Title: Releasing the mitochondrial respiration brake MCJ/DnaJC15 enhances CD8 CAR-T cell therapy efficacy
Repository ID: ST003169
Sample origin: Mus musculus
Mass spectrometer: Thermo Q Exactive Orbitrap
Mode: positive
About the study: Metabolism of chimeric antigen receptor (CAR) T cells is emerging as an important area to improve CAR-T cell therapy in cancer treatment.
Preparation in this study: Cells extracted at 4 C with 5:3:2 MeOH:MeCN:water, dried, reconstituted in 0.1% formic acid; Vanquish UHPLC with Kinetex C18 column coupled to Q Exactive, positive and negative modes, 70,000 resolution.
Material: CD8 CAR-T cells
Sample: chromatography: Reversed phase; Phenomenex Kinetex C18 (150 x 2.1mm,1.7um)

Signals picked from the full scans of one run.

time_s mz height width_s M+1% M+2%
121 178.099 8.1e4 2 - -
121 641.386 7.3e4 9 - -
121 304.285 7.1e4 2 - -
121 227.201 6.7e4 4 - -
121 181.122 6.6e4 21 - -
121 66.262 5.0e4 4 - -
121 281.247 4.8e4 3 - -
121 144.066 4.7e4 1 - -
121 256.264 1.4e5 6 - -
121 680.414 1.0e5 10 - -
121 209.117 1.0e5 9 - -
121 141.091 8.4e4 9 - -
121 653.386 7.9e4 13 - -
121 510.283 7.7e4 3 - -
121 584.356 6.7e4 7 - -
121 460.363 6.5e4 2 - -
121 255.159 6.3e4 9 - -
121 935.532 6.1e4 6 - -
121 316.285 5.7e4 4 - -
121 720.409 4.6e4 3 - -
121 244.264 4.0e5 4 - -
121 214.180 3.2e5 3 - -
121 431.756 1.8e5 10 - -
121 365.278 1.4e5 2 - -
121 240.232 1.0e5 3 - -
121 298.274 9.1e4 3 - -
121 197.154 8.0e4 6 - -
121 239.106 6.1e4 2 - -
121 199.133 5.4e4 5 - -
122 100.076 1.6e5 36 - -
122 209.154 1.2e5 5 - -
122 267.159 1.2e5 5 - -
122 796.550 9.5e4 10 - -
122 608.393 8.3e4 14 - -
122 442.338 7.8e4 4 - -
122 371.317 7.1e4 14 - -
122 582.340 6.3e4 5 - -
122 731.607 3.5e5 12 40 -
122 399.764 2.8e5 9 - -
122 274.105 1.7e5 6 - -
